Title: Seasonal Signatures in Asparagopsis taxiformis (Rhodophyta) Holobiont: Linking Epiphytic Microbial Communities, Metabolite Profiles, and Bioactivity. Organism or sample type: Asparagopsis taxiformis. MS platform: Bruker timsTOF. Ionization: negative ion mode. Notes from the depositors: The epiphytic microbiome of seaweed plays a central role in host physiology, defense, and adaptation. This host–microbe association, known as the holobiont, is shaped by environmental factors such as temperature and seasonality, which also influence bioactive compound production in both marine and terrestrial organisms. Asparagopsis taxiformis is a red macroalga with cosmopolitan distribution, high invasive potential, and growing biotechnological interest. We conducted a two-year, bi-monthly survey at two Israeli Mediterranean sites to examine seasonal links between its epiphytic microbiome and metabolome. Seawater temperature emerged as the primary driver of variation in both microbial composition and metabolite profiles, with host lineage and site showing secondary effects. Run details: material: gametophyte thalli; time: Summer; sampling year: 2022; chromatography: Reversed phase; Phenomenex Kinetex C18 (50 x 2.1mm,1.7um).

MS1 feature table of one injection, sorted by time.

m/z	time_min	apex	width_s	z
489.1906	8.37	1.3e3	10	-
327.2729	8.37	1.3e3	13	-
430.2498	8.37	1.3e3	15	-
582.3782	8.43	1.9e3	6	-
403.2885	8.56	1.4e3	22	-
469.2371	8.58	2.0e3	109	-
327.1801	8.60	1.5e3	14	-
270.2524	8.62	2.0e3	34	-
116.9726	8.62	1.6e3	35	-
430.2503	8.62	1.1e3	10	-
297.2438	8.74	2.4e3	85	-
522.3827	8.77	2.0e3	13	-
365.2186	8.79	2.2e3	41	-
305.2484	8.84	1.8e3	13	-
170.8452	8.84	1.4e3	15	-
489.1890	8.84	1.3e3	9	-
884.5595	8.84	1.2e3	10	-
496.2820	8.86	2.4e3	38	-
465.2243	8.89	2.1e3	68	-
154.9474	8.91	2.3e3	98	-
468.2341	8.91	2.1e3	83	-
411.2578	8.91	1.9e3	110	-
521.2196	8.91	1.8e3	55	-
241.0750	8.91	1.3e3	15	-
666.3027	8.94	2.0e3	44	-
678.2762	8.94	1.5e3	20	-
883.5564	8.96	2.1e3	106	-
840.4770	8.96	2.0e3	73	-
172.9580	8.96	1.9e3	84	-
668.3173	8.96	1.2e3	20	-
425.1854	8.99	1.7e3	35	-
456.2706	8.99	1.4e3	18	-
435.2970	8.99	1.3e3	14	-
411.1696	9.01	2.4e3	28	-
332.2938	9.04	1.5e3	12	-
677.2788	9.04	1.4e3	26	-
613.2475	9.07	2.1e3	50	-
702.3304	9.07	2.0e3	40	-
174.8411	9.09	1.5e3	48	-
682.3315	9.09	1.4e3	21	-
637.4317	9.12	2.0e3	11	-
602.2330	9.12	1.6e3	32	-
595.1968	9.14	1.8e3	34	-
411.3846	9.14	1.7e3	26	-
590.2059	9.17	1.3e3	27	-
138.9400	9.20	2.5e3	49	-
127.0014	9.20	1.6e3	30	-
791.5434	9.20	1.3e3	29	-
489.1897	9.20	1.2e3	19	-
841.4805	9.20	1.2e3	20	-
140.9381	9.23	2.2e3	118	-
170.8455	9.27	1.3e3	24	-
238.9123	9.30	2.2e3	47	-
221.1548	9.30	2.1e3	58	-
801.5718	9.30	1.8e3	36	-
720.3207	9.33	1.6e3	15	-
563.2490	9.36	1.5e3	26	-
236.1054	9.36	1.5e3	41	-
577.4132	9.39	1.9e3	9	-
997.6094	9.39	1.6e3	78	-
804.5003	9.39	1.6e3	48	-
864.5209	9.39	1.6e3	39	-
442.2651	9.39	1.5e3	38	-
865.5677	9.41	1.9e3	54	1
651.4487	9.45	1.6e3	7	-
694.2700	9.48	1.4e3	13	-
305.2492	9.51	2.2e3	15	-
488.2577	9.51	2.0e3	8	-
612.2739	9.51	1.8e3	8	-
717.4733	9.51	1.8e3	48	-
485.2718	9.54	1.2e3	11	-
470.4216	9.57	1.4e3	13	-
653.4285	9.63	2.1e3	24	-
352.2055	9.67	1.4e3	9	-
669.6210	9.70	1.4e3	9	-
456.2702	9.73	1.9e3	8	-
435.2964	9.73	1.8e3	69	-
909.5778	9.76	1.7e3	8	-
560.2783	9.76	1.6e3	13	-
563.2482	9.76	1.5e3	21	-
447.2366	9.76	1.3e3	11	-
801.5728	9.76	1.1e3	17	-
652.2865	9.79	1.4e3	8	-
620.2964	9.79	1.1e3	9	-
481.3026	9.82	2.5e3	120	-
468.2496	9.82	2.2e3	8	-
421.2810	9.82	1.8e3	85	-
997.6095	9.85	1.3e3	13	-
705.5944	9.89	2.4e3	34	-
985.6094	9.89	2.0e3	8	-
238.9122	9.92	1.8e3	60	-
221.1548	9.95	1.8e3	25	-
556.2693	10.01	1.5e3	68	-
311.2960	10.01	1.3e3	15	-
122.9695	10.01	1.3e3	26	-
239.0610	10.04	1.9e3	11	-
719.4868	10.07	2.5e3	9	-
702.3019	10.11	1.5e3	11	-
740.5682	10.14	2.3e3	8	-
776.5443	10.17	2.5e3	9	-
767.5322	10.17	2.0e3	9	-
841.6029	10.23	1.8e3	47	-
648.3103	10.23	1.2e3	11	-
741.3492	10.29	1.8e3	23	-
695.3452	10.29	1.8e3	17	-
755.3658	10.29	1.7e3	23	-
352.2054	10.36	1.8e3	45	-
421.4052	10.36	1.7e3	25	-
689.3184	10.36	1.7e3	30	-
641.3062	10.36	1.7e3	19	-
733.3187	10.36	1.5e3	9	-
731.3210	10.39	2.3e3	28	-
796.5290	10.39	2.2e3	17	-
536.2938	10.39	1.5e3	9	-
489.3813	10.39	1.3e3	55	-
688.7847	10.42	1.1e3	11	-
861.5291	10.45	2.2e3	9	-
916.6047	10.48	2.2e3	15	-
656.4276	10.48	1.6e3	19	-
404.3284	10.48	1.3e3	25	-
131.9449	10.51	1.3e3	19	-
688.1853	10.55	1.2e3	11	-
750.3038	10.58	2.2e3	11	-
421.1489	10.58	2.0e3	95	-
367.2624	10.58	1.8e3	47	-
487.3649	10.58	1.6e3	40	-
642.5119	10.61	1.7e3	9	-
695.4740	10.61	1.6e3	15	-
980.4678	10.61	1.4e3	24	-
353.3434	10.61	1.3e3	9	-
236.1056	10.61	1.3e3	45	-
732.3293	10.64	1.9e3	26	-
710.2642	10.64	1.5e3	21	-
900.4956	10.64	1.4e3	11	-
627.5206	10.64	1.4e3	11	-
970.4381	10.64	1.3e3	11	-
688.9286	10.64	1.2e3	13	-
345.2834	10.67	2.1e3	57	-
726.2608	10.67	2.1e3	8	-
877.5029	10.67	1.9e3	13	-
751.5376	10.67	1.4e3	9	-
971.4325	10.67	1.3e3	13	-
365.2849	10.70	2.3e3	17	-
585.3602	10.70	2.3e3	94	-
657.4580	10.70	1.9e3	50	-
731.4365	10.70	1.8e3	53	-
198.8976	10.73	2.4e3	49	-
817.5636	10.73	1.7e3	32	-
549.4233	10.73	1.7e3	76	-
121.0296	10.73	1.6e3	62	-
174.0776	10.73	1.6e3	47	-
171.1028	10.73	1.4e3	25	-
554.3622	10.73	1.3e3	9	-
864.5215	10.77	2.5e3	23	1
994.4842	10.77	2.2e3	26	-
718.8350	10.77	2.1e3	11	3
936.4027	10.77	2.0e3	9	-
774.6364	10.77	2.0e3	35	-
311.2962	10.77	1.8e3	13	-
879.5018	10.77	1.5e3	15	-
421.2819	10.77	1.5e3	33	-
123.9022	10.77	1.4e3	38	-
671.2972	10.77	1.4e3	24	-
702.8221	10.77	1.3e3	25	2
717.5756	10.80	2.5e3	21	-
718.9315	10.80	2.5e3	13	-
719.6770	10.80	2.5e3	11	-
718.7955	10.80	2.3e3	9	-
804.5008	10.80	2.3e3	39	1
969.4352	10.80	2.3e3	28	-
718.9967	10.80	2.3e3	11	-
718.6936	10.80	2.2e3	11	3
719.8123	10.80	2.2e3	13	-
719.9147	10.80	2.1e3	11	-
719.9431	10.80	2.0e3	11	-
705.4735	10.80	1.9e3	34	-
850.5059	10.80	1.9e3	44	-
779.5180	10.80	1.8e3	9	-
647.3068	10.80	1.8e3	47	-
720.0237	10.80	1.6e3	9	-
755.4269	10.80	1.6e3	19	-
455.2715	10.80	1.5e3	50	-
657.3358	10.80	1.5e3	24	-
419.3018	10.80	1.5e3	39	-
704.9399	10.80	1.4e3	9	-
755.5285	10.83	2.5e3	31	-
718.7603	10.83	2.5e3	13	-
443.1418	10.83	2.4e3	73	-
707.5794	10.83	2.4e3	39	-
840.4782	10.83	2.3e3	24	-
719.8885	10.83	2.3e3	11	-
791.5438	10.83	2.3e3	26	1
719.7436	10.83	2.2e3	9	-
718.5380	10.83	2.1e3	11	3
719.8487	10.83	2.1e3	8	-
480.3072	10.83	2.1e3	42	-
732.5914	10.83	2.0e3	11	-
765.5563	10.83	1.8e3	34	-
719.8753	10.83	1.7e3	13	-
625.4000	10.83	1.7e3	43	-
618.2823	10.83	1.6e3	8	-
705.5066	10.83	1.5e3	9	-
718.4841	10.83	1.4e3	9	-
737.5620	10.83	1.4e3	22	-
719.1095	10.86	2.5e3	11	2
669.6047	10.86	2.2e3	45	-
144.9648	10.86	2.1e3	153	-
719.1446	10.86	2.1e3	13	2
680.4505	10.86	1.7e3	15	-
749.5422	10.86	1.7e3	53	-
691.5210	10.86	1.6e3	63	-
757.5249	10.86	1.5e3	13	-
714.6248	10.89	2.0e3	27	-
537.3496	10.89	1.8e3	15	-
433.2634	10.89	1.7e3	77	-
612.3864	10.89	1.6e3	30	-
357.3201	10.92	2.5e3	58	-
867.5317	10.92	2.4e3	11	-
569.2830	10.92	1.8e3	47	-
511.2601	10.92	1.7e3	118	-
598.3707	10.95	2.5e3	57	-
466.0339	10.95	2.4e3	8	-
531.3730	10.95	2.4e3	83	-
425.1857	10.95	2.3e3	59	-
779.5748	10.95	1.5e3	44	-
702.4460	10.95	1.3e3	12	-
311.1176	10.99	2.5e3	80	-
846.6382	10.99	2.5e3	36	1
773.6338	10.99	2.4e3	49	-
669.3011	10.99	2.1e3	36	-
582.3590	10.99	1.8e3	81	-
683.3364	10.99	1.8e3	8	-
688.4534	10.99	1.4e3	20	-
680.4470	10.99	1.2e3	12	-
709.4911	11.02	1.9e3	42	-
239.0943	11.02	1.7e3	63	-
653.3580	11.02	1.4e3	10	-
688.1528	11.02	1.3e3	14	-
688.8816	11.02	1.2e3	22	3
688.8303	11.02	1.2e3	9	-
689.1813	11.02	1.2e3	22	-
131.9445	11.05	2.5e3	37	-
383.1748	11.05	2.4e3	105	-
196.8430	11.05	2.0e3	47	-
645.5147	11.05	1.6e3	76	-
688.4160	11.05	1.4e3	14	-
702.9585	11.05	1.3e3	9	-
688.8939	11.05	1.2e3	15	-
621.4826	11.08	2.1e3	28	-
101.9243	11.08	2.1e3	34	-
187.8773	11.08	1.5e3	27	-
977.5974	11.08	1.5e3	6	-
689.0518	11.08	1.2e3	12	-
411.3843	11.08	1.2e3	9	-
688.0918	11.10	1.1e3	14	3
735.5270	11.13	2.5e3	78	1
302.9883	11.13	2.4e3	9	-
834.6784	11.13	1.3e3	15	-
688.2218	11.13	1.3e3	17	-
404.3288	11.13	1.3e3	16	-
689.0867	11.13	1.1e3	9	-
199.1705	11.15	2.2e3	156	-
591.4310	11.15	1.9e3	68	-
688.2557	11.15	1.7e3	16	-
528.4513	11.15	1.5e3	26	-
689.1137	11.15	1.4e3	12	-
688.9326	11.15	1.3e3	23	-
198.8400	11.15	1.2e3	13	-
127.0014	11.18	2.4e3	67	-
847.5572	11.18	2.2e3	10	-
949.6093	11.18	1.5e3	12	-
861.5737	11.20	2.5e3	15	1
140.9381	11.20	1.9e3	29	-
747.5451	11.20	1.4e3	12	-
138.9402	11.23	2.0e3	33	-
688.7998	11.23	1.3e3	13	-
799.5585	11.25	1.6e3	17	-
688.8551	11.25	1.2e3	17	-
688.0181	11.25	1.1e3	8	-
688.1334	11.25	1.1e3	12	-
460.3438	11.27	1.8e3	5	-
666.3022	11.29	1.9e3	10	-
305.0039	11.29	1.8e3	8	-
332.2959	11.32	2.1e3	7	-
624.5214	11.32	1.4e3	7	-
298.2397	11.36	2.1e3	5	-
614.4923	11.36	1.8e3	9	-
674.2885	11.41	1.9e3	7	-
998.4326	11.42	1.9e3	19	-
983.5942	11.48	2.2e3	5	-
705.5777	11.48	2.0e3	10	-
197.9016	11.49	1.6e3	19	-
797.5421	11.49	1.3e3	11	-
811.5559	11.53	2.2e3	17	1
591.4629	11.53	1.3e3	5	-
199.8974	11.56	2.0e3	38	-
376.8559	11.56	1.9e3	18	-
999.4303	11.56	1.5e3	17	-
237.9159	11.58	2.5e3	22	-
378.8522	11.60	2.5e3	17	-
239.9116	11.60	1.9e3	20	-
234.9209	11.60	1.8e3	7	-
174.9537	11.63	1.7e3	11	-
411.2571	11.63	1.6e3	17	-
358.8438	11.65	1.9e3	16	-
123.9691	11.65	1.7e3	5	-
440.8147	11.65	1.7e3	9	-
382.8430	11.67	2.2e3	9	-
322.8773	11.67	1.9e3	9	-
156.9437	11.67	1.7e3	18	-
176.8847	11.67	1.6e3	10	-
380.8481	11.67	1.5e3	9	-
420.9720	11.70	2.4e3	16	-
420.8069	11.70	1.9e3	12	-
242.9039	11.70	1.5e3	5	-
500.7798	11.70	1.4e3	5	-
280.8677	11.72	2.1e3	15	-
160.9346	11.74	2.1e3	12	-
691.2864	11.74	1.8e3	22	-
214.8595	11.74	1.4e3	7	-
294.8314	11.76	1.4e3	7	-
184.8637	11.76	1.4e3	17	-
178.8443	11.78	2.1e3	12	-
197.9022	11.85	1.4e3	8	-
302.8346	11.87	1.4e3	11	-
180.9263	11.91	2.1e3	17	-
116.9726	11.96	1.9e3	19	-
408.7983	11.96	1.3e3	8	-
458.8273	11.98	2.0e3	35	-
475.1796	11.98	1.5e3	6	-
242.8736	12.02	2.0e3	16	-
118.9518	12.02	1.7e3	54	-
340.8000	12.02	1.5e3	13	-
300.8107	12.04	1.6e3	33	-
339.0032	12.04	1.4e3	21	-
236.8707	12.06	1.9e3	17	-
159.8939	12.06	1.8e3	19	-
239.8716	12.08	1.8e3	17	-
156.8950	12.08	1.6e3	16	-
238.8364	12.08	1.3e3	8	-
394.8529	12.11	1.5e3	20	-
160.8929	12.16	1.7e3	16	-
428.8604	12.16	1.2e3	6	-
522.8066	12.18	2.1e3	33	-
403.8226	12.18	1.6e3	15	-
273.8835	12.18	1.6e3	50	-
540.8204	12.20	1.8e3	27	-
640.7821	12.20	1.5e3	9	-
132.9234	12.20	1.2e3	19	-
416.8996	12.22	2.3e3	31	-
602.7615	12.22	1.5e3	18	-
718.7615	12.25	2.1e3	23	-
245.8754	12.25	1.4e3	11	-
395.8511	12.27	2.1e3	21	-
423.8184	12.27	2.0e3	26	-
244.9061	12.27	2.0e3	57	-
562.7688	12.27	1.9e3	29	-
384.8769	12.27	1.7e3	24	-
562.8003	12.27	1.6e3	22	-
482.8715	12.27	1.4e3	24	-
310.8782	12.28	2.4e3	52	-
310.9354	12.28	2.2e3	51	-
246.9427	12.28	1.9e3	33	-
166.9576	12.30	1.8e3	33	-
428.8374	12.30	1.7e3	20	-
668.7339	12.30	1.5e3	16	-
632.7938	12.30	1.3e3	10	-
580.8133	12.32	1.5e3	21	-
564.7924	12.35	1.2e3	22	-
436.8438	12.42	1.8e3	43	-
368.8493	12.44	2.2e3	38	-
204.9708	12.51	1.7e3	42	-
370.8726	12.54	2.2e3	47	-
270.9428	12.56	2.0e3	61	-
220.9146	12.61	1.7e3	47	-
264.9087	12.64	2.1e3	71	-
246.9426	12.64	1.2e3	10	-
224.9160	12.70	2.1e3	68	-
255.2331	12.73	1.5e3	61	-
158.9434	12.75	1.1e3	9	-
204.9709	12.92	1.2e3	8	-
244.9058	12.92	1.1e3	8	-
158.9432	12.99	1.2e3	15	-
154.9475	13.00	1.6e3	19	-
134.9730	13.02	1.3e3	11	-
201.0257	13.11	2.4e3	47	-
434.8460	13.57	2.0e3	42	-
288.8876	13.57	1.8e3	39	-
376.9068	13.57	1.5e3	13	-
500.8154	13.57	1.5e3	16	-
246.9305	13.57	1.5e3	28	-
306.8975	13.57	1.3e3	9	-
416.8427	13.59	2.2e3	41	-
506.8326	13.61	2.1e3	29	-
310.8782	13.63	2.2e3	56	-
244.9060	13.63	2.2e3	43	-
270.9427	13.65	1.6e3	37	-
456.8353	13.67	1.3e3	11	-
407.0173	13.71	2.1e3	9	-
512.9815	13.73	2.0e3	8	-
